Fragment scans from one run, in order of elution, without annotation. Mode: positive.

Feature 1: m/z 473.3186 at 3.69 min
weak (≤ 10 %): 371.3620 / 417.2527 / 361.2902 / 378.0542 / 364.4316 / 305.1821 / 166.1324 / 416.6785 / 98.9295 / 41.9629 / 100.8528. medium (10–30 %): 249.0634. strong (30–70 %): 305.1279. very strong (> 70 %): 361.1923.

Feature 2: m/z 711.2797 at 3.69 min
weak (≤ 10 %): 101.0950 / 72.0800 / 134.0902 / 643.9120 / 479.5172 / 622.2906 / 619.0704 / 685.2665 / 190.2351 / 252.7204 / 275.2440. medium (10–30 %): 644.2996 / 681.5812. very strong (> 70 %): 643.2941.

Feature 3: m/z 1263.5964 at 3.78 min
weak (≤ 10 %): 542.2748 / 1046.9739 / 643.5309 / 412.1179 / 87.9231 / 430.9155 / 644.3204 / 588.1016 / 813.4608 / 281.2028 / 398.0281. medium (10–30 %): 950.1794 / 620.8069. very strong (> 70 %): 643.2921.

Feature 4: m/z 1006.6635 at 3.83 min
medium (10–30 %): 599.3181 / 635.2521 / 747.3825 / 803.4305 / 543.2580 / 766.3879 / 731.4191 / 415.1743 / 691.3102. very strong (> 70 %): 709.3174 / 1006.6576 / 765.3872 / 821.4443 / 653.2574.

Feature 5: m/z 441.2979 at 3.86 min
weak (≤ 10 %): 117.0614 / 398.8622 / 129.9719 / 336.1826 / 119.8737 / 359.9054 / 275.7104 / 197.1051 / 193.9005 / 342.3722 / 287.9276. medium (10–30 %): 338.3810 / 315.1640. very strong (> 70 %): 441.3011.

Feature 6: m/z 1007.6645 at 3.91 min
medium (10–30 %): 654.2363 / 804.4278 / 415.1695 / 822.5320 / 635.2623 / 471.2294 / 528.3247. strong (30–70 %): 822.4527 / 766.3821 / 710.3249 / 765.3826 / 709.3219. very strong (> 70 %): 1007.6650 / 653.2549.

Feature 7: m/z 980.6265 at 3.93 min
weak (≤ 10 %): 360.3205 / 644.4637 / 690.6869 / 754.6658 / 454.9834 / 508.9741 / 903.3839 / 242.1207 / 661.0787 / 648.8173 / 644.1180. medium (10–30 %): 643.3998 / 644.2957. very strong (> 70 %): 643.2910.

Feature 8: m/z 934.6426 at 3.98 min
weak (≤ 10 %): 899.5838. medium (10–30 %): 581.2410 / 471.2372 / 415.1731 / 675.3539 / 619.2968 / 805.4871 / 583.3646. strong (30–70 %): 693.3674 / 527.2993 / 934.6408 / 637.3036 / 731.4142. very strong (> 70 %): 749.4254.

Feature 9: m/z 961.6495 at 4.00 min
weak (≤ 10 %): 623.3093 / 649.0094 / 44.0498 / 591.3329 / 775.2875 / 312.7121 / 808.6508 / 348.4256 / 612.0022 / 621.4354 / 188.7738 / 450.1566. very strong (> 70 %): 45.0439 / 961.6368.

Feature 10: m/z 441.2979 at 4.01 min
medium (10–30 %): 315.1443 / 273.7498 / 183.9844 / 196.9114 / 208.7818 / 152.1544 / 103.9507 / 164.2118. strong (30–70 %): 321.0741 / 338.3669 / 130.0356 / 59.9157. very strong (> 70 %): 231.1790 / 71.0849.

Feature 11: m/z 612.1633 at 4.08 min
weak (≤ 10 %): 419.3720 / 267.0138 / 223.1284 / 281.1223 / 403.1071 / 494.9681 / 506.8909 / 418.9088. medium (10–30 %): 581.4717 / 418.8505. strong (30–70 %): 223.0631 / 417.3791. very strong (> 70 %): 281.0514 / 355.0628.

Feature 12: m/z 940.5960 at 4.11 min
weak (≤ 10 %): 47.0516 / 932.0704 / 617.6566 / 187.8758 / 323.3220 / 831.6494 / 279.1936 / 587.9156 / 788.8451 / 594.5780 / 427.4882. medium (10–30 %): 526.7877 / 491.3247. very strong (> 70 %): 940.5942.

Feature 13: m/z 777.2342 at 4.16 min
medium (10–30 %): 446.1169 / 223.0608 / 342.0208 / 149.0442 / 448.7346. strong (30–70 %): 371.1014 / 372.1001 / 430.0891 / 281.0490 / 341.0211 / 282.0506 / 429.0874. very strong (> 70 %): 355.0711 / 356.0721.

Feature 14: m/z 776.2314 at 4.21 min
weak (≤ 10 %): 356.0712 / 73.0492 / 415.0309. medium (10–30 %): 297.0823 / 223.0606 / 503.1052 / 445.1304 / 147.0656 / 282.0466. strong (30–70 %): 281.0490 / 429.0840 / 341.0190. very strong (> 70 %): 371.1042 / 355.0709.

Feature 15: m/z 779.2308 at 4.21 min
medium (10–30 %): 429.0947 / 431.0738 / 342.0225 / 447.1235. strong (30–70 %): 299.0753 / 432.0928 / 358.0695 / 371.1009 / 223.0647 / 355.0737 / 225.0594. very strong (> 70 %): 356.0645 / 357.0603 / 373.1028.

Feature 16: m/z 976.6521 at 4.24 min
weak (≤ 10 %): 679.4574 / 789.4286 / 259.1850 / 625.3899 / 563.2336. medium (10–30 %): 457.1801 / 735.3640 / 513.2361 / 569.3045 / 925.0786 / 680.3083. strong (30–70 %): 679.3097 / 623.2463. very strong (> 70 %): 976.6420.

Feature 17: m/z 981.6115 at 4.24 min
weak (≤ 10 %): 643.3573 / 700.1572 / 360.3411 / 718.8868 / 524.8582 / 690.5369 / 197.9892 / 141.0085 / 164.9625 / 543.5139 / 70.9606. medium (10–30 %): 643.2883 / 644.3055. very strong (> 70 %): 981.6030.

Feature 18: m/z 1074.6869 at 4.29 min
medium (10–30 %): 779.4433 / 778.3619 / 945.5433 / 723.4127 / 731.3998 / 889.6146 / 667.3281 / 1001.5778 / 849.6358 / 777.4041. strong (30–70 %): 833.4034 / 777.3350. very strong (> 70 %): 1074.6888 / 889.4830.

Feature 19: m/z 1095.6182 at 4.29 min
weak (≤ 10 %): 73.9880 / 516.4278 / 399.3764 / 459.1352 / 144.9922 / 294.7916 / 609.9720 / 1041.3469 / 343.0004 / 325.7122. medium (10–30 %): 212.1904 / 969.8070 / 859.7770. very strong (> 70 %): 1095.6075.

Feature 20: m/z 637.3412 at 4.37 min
medium (10–30 %): 621.3058 / 311.1442 / 565.2524 / 185.1320 / 86.0923 / 279.1193 / 335.1725 / 367.1987 / 223.0507. strong (30–70 %): 229.0974 / 509.1765 / 83.0487. very strong (> 70 %): 637.3380 / 353.1852.

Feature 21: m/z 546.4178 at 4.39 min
weak (≤ 10 %): 95.0852 / 103.0186 / 247.1358 / 511.3816 / 469.3603 / 174.0899 / 173.2167. medium (10–30 %): 395.3320 / 131.0872 / 103.0567. strong (30–70 %): 187.1144 / 381.2967 / 145.0675. very strong (> 70 %): 173.0977.

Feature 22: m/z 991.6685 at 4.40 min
weak (≤ 10 %): 472.2039 / 583.3286 / 619.2810 / 527.2614. medium (10–30 %): 638.2712 / 694.3206 / 750.3984 / 693.3292 / 749.3920 / 584.3268 / 563.2235. strong (30–70 %): 637.2599 / 471.2006. very strong (> 70 %): 991.6721.

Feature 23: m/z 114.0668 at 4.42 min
weak (≤ 10 %): 44.1074 / 42.1121 / 54.7666 / 56.8567 / 68.3857 / 42.3997. medium (10–30 %): 86.0920 / 49.1296. very strong (> 70 %): 44.0506.

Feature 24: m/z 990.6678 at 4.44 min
weak (≤ 10 %): 527.2631 / 694.3240 / 731.3893 / 563.2244 / 695.4570 / 637.6179 / 751.0366 / 805.4969. medium (10–30 %): 693.3307 / 471.1958 / 749.3898 / 583.3268. strong (30–70 %): 637.2663. very strong (> 70 %): 990.6688.

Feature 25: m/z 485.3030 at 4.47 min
strong (30–70 %): 391.2566. very strong (> 70 %): 109.1025 / 236.2487 / 191.1109 / 362.9228 / 241.7814 / 141.1592 / 455.2545 / 407.4207 / 267.9734 / 184.8650 / 211.0791 / 464.0221 / 274.9389.

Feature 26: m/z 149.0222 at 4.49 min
medium (10–30 %): 120.8624 / 121.0198 / 121.1284 / 50.9496 / 65.0823 / 69.8853. strong (30–70 %): 93.0359. very strong (> 70 %): 65.0400.

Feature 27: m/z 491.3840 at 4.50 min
weak (≤ 10 %): 93.0595 / 147.0881 / 448.3784 / 332.8415 / 481.7326 / 88.0979 / 284.0429 / 360.7142 / 290.8402 / 304.1846. medium (10–30 %): 289.3148 / 45.0657 / 88.0770. very strong (> 70 %): 45.0446.

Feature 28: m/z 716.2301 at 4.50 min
medium (10–30 %): 341.0150 / 429.1242 / 392.3088 / 207.0292 / 89.0581 / 519.1514 / 185.1154 / 267.0009 / 267.9881. strong (30–70 %): 281.0504 / 237.0786 / 429.0814 / 371.1011. very strong (> 70 %): 355.0641.

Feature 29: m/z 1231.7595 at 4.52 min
medium (10–30 %): 1040.9946 / 211.1608 / 785.7996 / 1176.3276 / 870.4056 / 736.6508 / 1041.0588 / 1176.2487 / 712.5705 / 638.2696 / 61.8922. strong (30–70 %): 343.1466 / 467.6799. very strong (> 70 %): 262.1791.

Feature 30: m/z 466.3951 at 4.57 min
strong (30–70 %): 193.9017 / 186.1031 / 443.3942 / 99.8519 / 238.9766 / 143.8400 / 280.8235 / 292.0948 / 431.2126 / 150.9670 / 91.0325 / 410.9880. very strong (> 70 %): 385.2738 / 263.0878.

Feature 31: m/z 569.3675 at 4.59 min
strong (30–70 %): 45.0274 / 250.2024 / 375.8809 / 121.8312 / 466.2271 / 460.4000 / 174.0401 / 345.3224 / 298.0450 / 123.9903 / 312.9742. very strong (> 70 %): 412.3048 / 332.9896 / 232.0630.

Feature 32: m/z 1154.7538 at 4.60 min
weak (≤ 10 %): 913.4612 / 691.3253 / 219.0940 / 859.5218 / 970.5521 / 745.2540 / 374.1301 / 857.4121 / 747.3950 / 1010.6425 / 219.1732. medium (10–30 %): 801.3483 / 635.2805. very strong (> 70 %): 1154.7440.

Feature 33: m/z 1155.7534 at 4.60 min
weak (≤ 10 %): 913.4622 / 783.3074 / 149.0524 / 527.2918 / 746.3287 / 747.4012. medium (10–30 %): 745.2792 / 895.4828 / 801.3493 / 583.3641 / 969.5403 / 970.5216 / 579.2056. very strong (> 70 %): 1155.7418.

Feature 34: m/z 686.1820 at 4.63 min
weak (≤ 10 %): 341.0262 / 73.0468 / 356.8605. medium (10–30 %): 429.0889 / 371.0924 / 223.1047 / 282.0516 / 101.0561 / 379.3601 / 355.9868 / 372.0983. strong (30–70 %): 281.0523. very strong (> 70 %): 355.0688 / 223.0625.

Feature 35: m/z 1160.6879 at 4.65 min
weak (≤ 10 %): 954.4818 / 1143.6730 / 506.7509 / 1154.3081. very strong (> 70 %): 1160.6840.

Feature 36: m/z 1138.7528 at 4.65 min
weak (≤ 10 %): 897.4786 / 675.3522 / 563.2345 / 619.2883 / 787.4809 / 953.5552 / 729.3640 / 259.1671 / 843.5345. medium (10–30 %): 785.3515 / 841.4135 / 731.4164 / 729.2877. very strong (> 70 %): 1138.7477.

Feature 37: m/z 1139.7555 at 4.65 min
weak (≤ 10 %): 842.4124 / 675.3508 / 841.4088 / 730.3016 / 898.4747 / 732.4153 / 676.3613. medium (10–30 %): 731.4122 / 785.3534 / 729.2961 / 619.2861 / 563.2253 / 786.3629. very strong (> 70 %): 1139.7532.

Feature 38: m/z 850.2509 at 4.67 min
weak (≤ 10 %): 503.1009 / 266.9963 / 415.0406 / 356.0781 / 73.0471 / 221.0809. medium (10–30 %): 281.0489 / 223.0613 / 341.0194 / 297.0827. strong (30–70 %): 429.0888 / 445.1187. very strong (> 70 %): 371.0992 / 355.0726.

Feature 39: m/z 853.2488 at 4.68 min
medium (10–30 %): 429.0935. strong (30–70 %): 372.1006 / 357.0678 / 373.1007 / 371.0928 / 374.1041 / 447.1138 / 356.0674 / 343.0214 / 358.0677 / 431.0825 / 283.0428 / 73.0445. very strong (> 70 %): 355.0680.

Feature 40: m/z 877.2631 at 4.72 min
weak (≤ 10 %): 382.4214 / 245.8894 / 119.1305 / 622.9080 / 155.2022. medium (10–30 %): 45.0709 / 536.4907 / 479.3537 / 122.1170 / 680.3609 / 680.6574 / 190.1992 / 413.9976. very strong (> 70 %): 45.0456.

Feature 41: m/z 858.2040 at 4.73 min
weak (≤ 10 %): 391.3723 / 725.5377 / 80.9730 / 71.0573 / 271.0569 / 399.8958 / 741.0316 / 560.5809 / 761.6256 / 90.8998 / 554.7609. medium (10–30 %): 185.0782 / 184.1052. very strong (> 70 %): 858.2128.

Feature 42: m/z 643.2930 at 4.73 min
weak (≤ 10 %): 616.0779 / 238.7831 / 175.1863 / 361.3129 / 94.0878 / 266.0778 / 576.9514 / 57.0298 / 558.5555 / 352.3502 / 151.9419 / 168.9374. medium (10–30 %): 211.7704. very strong (> 70 %): 643.2964.

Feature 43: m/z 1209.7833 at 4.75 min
medium (10–30 %): 1006.5549 / 728.3792 / 950.5123 / 931.5654 / 784.4487 / 727.3965 / 293.1768 / 1160.2043 / 1041.5856 / 1097.7521. strong (30–70 %): 257.1563 / 783.4576 / 1097.6666. very strong (> 70 %): 1153.7313.

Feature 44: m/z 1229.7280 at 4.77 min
strong (30–70 %): 840.3850 / 401.8815 / 1156.6604 / 260.1626 / 1138.6661 / 951.5751 / 663.4454 / 475.8129 / 542.5793. very strong (> 70 %): 1128.6348 / 1042.5511 / 320.6919 / 764.3899 / 840.4719.

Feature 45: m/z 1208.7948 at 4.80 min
medium (10–30 %): 1117.6862 / 837.3743 / 743.3289 / 895.5721 / 727.3856 / 675.3334 / 675.3860. strong (30–70 %): 1005.5751 / 893.4304 / 949.5176 / 783.4282 / 671.3064. very strong (> 70 %): 257.1535 / 259.1688.

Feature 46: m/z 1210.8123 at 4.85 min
weak (≤ 10 %): 951.5314 / 1175.7996 / 897.5822 / 785.4581 / 839.4067 / 841.5217 / 260.1661 / 1045.6047 / 899.5927. medium (10–30 %): 1063.6465 / 1007.5869 / 1119.7013 / 895.4424. very strong (> 70 %): 259.1672.

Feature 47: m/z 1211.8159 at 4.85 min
weak (≤ 10 %): 952.5221 / 951.5317 / 896.4709 / 839.3781 / 1176.7532 / 895.4482 / 898.5926. medium (10–30 %): 260.1727 / 1064.6471 / 1120.7167 / 1008.5921 / 1063.6428 / 1007.5948. very strong (> 70 %): 259.1683.

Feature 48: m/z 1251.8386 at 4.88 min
weak (≤ 10 %): 189.7851 / 268.9387 / 703.9124 / 424.2401 / 617.4148 / 380.0300 / 530.8071 / 198.9254 / 529.9605 / 843.9182 / 310.9852 / 561.5056. medium (10–30 %): 384.3115. very strong (> 70 %): 59.0597.

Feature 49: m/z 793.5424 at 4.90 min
weak (≤ 10 %): 666.5677 / 727.6116 / 491.1457 / 726.6904 / 351.7034 / 53.0254 / 488.4912 / 725.9773 / 725.8116 / 725.7007. medium (10–30 %): 542.4797 / 726.5433. strong (30–70 %): 666.4863. very strong (> 70 %): 725.5495.

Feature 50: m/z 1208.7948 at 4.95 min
weak (≤ 10 %): 855.3751 / 897.5706 / 949.5010 / 1079.6273 / 1023.5865 / 1061.6227 / 895.5690 / 939.5202 / 1005.5682 / 799.4012. medium (10–30 %): 967.5056 / 1117.6841 / 911.4600. very strong (> 70 %): 259.1677.

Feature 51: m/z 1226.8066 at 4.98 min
weak (≤ 10 %): 985.5157 / 442.9177 / 875.5425 / 1154.7050 / 293.1764 / 1135.7021 / 1004.6699 / 657.0137 / 1153.9523. medium (10–30 %): 1079.6429 / 931.5714. strong (30–70 %): 1097.6582 / 1041.5920. very strong (> 70 %): 1153.7111.

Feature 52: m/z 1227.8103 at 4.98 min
medium (10–30 %): 259.1698 / 1041.5901 / 237.1016 / 986.4981 / 1163.7594 / 930.4786 / 1042.7252 / 931.5964. strong (30–70 %): 1097.6678 / 293.1750 / 1042.6061 / 1153.7115. very strong (> 70 %): 1154.7195 / 1098.6516.

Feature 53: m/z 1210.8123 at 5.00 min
weak (≤ 10 %): 951.5115 / 899.5915 / 259.2761 / 259.3184 / 1064.6593 / 1101.6342 / 895.4689 / 1045.6283 / 841.5020 / 729.4082. medium (10–30 %): 1063.6445 / 1119.7061 / 1007.5858. very strong (> 70 %): 259.1691.

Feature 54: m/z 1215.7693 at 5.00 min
medium (10–30 %): 261.1718 / 259.2251 / 921.6381 / 864.1957 / 902.6074 / 328.3506 / 411.4536 / 307.8833 / 1050.5770 / 507.9536 / 876.1519 / 1199.5468. very strong (> 70 %): 259.1693 / 260.1729.

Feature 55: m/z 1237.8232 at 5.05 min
weak (≤ 10 %): 490.2562 / 1167.8911 / 1107.8030 / 790.2495. medium (10–30 %): 238.0176 / 782.5694 / 337.6904 / 305.8223 / 835.0331 / 929.2593 / 303.8727 / 951.6838 / 67.9395. very strong (> 70 %): 45.0446.

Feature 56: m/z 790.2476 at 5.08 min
medium (10–30 %): 605.5388 / 445.1091 / 603.5245 / 503.1243 / 221.0815 / 130.8483 / 649.5233. strong (30–70 %): 429.0928 / 371.1017 / 604.5284 / 237.0769. very strong (> 70 %): 355.0687 / 341.0186 / 281.0512.

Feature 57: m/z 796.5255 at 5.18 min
weak (≤ 10 %): 739.5669 / 123.9078 / 613.4351 / 702.9774 / 668.4719 / 737.9235 / 727.5364 / 534.8829 / 392.7826 / 728.5467. medium (10–30 %): 162.9539 / 737.5178. strong (30–70 %): 737.4446. very strong (> 70 %): 796.5182.

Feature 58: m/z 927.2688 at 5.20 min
medium (10–30 %): 432.0789. strong (30–70 %): 356.0725 / 372.1012 / 281.0529 / 431.0828 / 430.0914 / 374.1011 / 358.0689 / 355.0681 / 447.1182. very strong (> 70 %): 373.1017 / 357.0654 / 371.1023 / 429.0861.

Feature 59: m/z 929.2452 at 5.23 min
medium (10–30 %): 371.1031 / 184.0739 / 356.0613 / 375.0962 / 449.1006 / 434.0724. strong (30–70 %): 357.0714 / 448.1203 / 374.1017 / 431.0810 / 355.0662 / 372.1029. very strong (> 70 %): 373.0970 / 432.0791.

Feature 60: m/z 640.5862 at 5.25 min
weak (≤ 10 %): 207.1291 / 305.2843 / 323.9732 / 470.4904 / 256.2293 / 283.7240 / 284.2564 / 569.6996 / 100.0237 / 271.1611. medium (10–30 %): 311.2961 / 255.2312. strong (30–70 %): 640.5927. very strong (> 70 %): 283.2641.

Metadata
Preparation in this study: Urine frozen at -80 C; analysed by Q-TOF LC-MS/MS in positive mode; pooled group samples injected at two volumes.
Run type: pooled QC
Method: Q-TOF LC-MS/MS positive mode
Project: Metabolomics Workbench ST000329 - GNPS - Minimal change disease and focal segmental sclerosis in urine
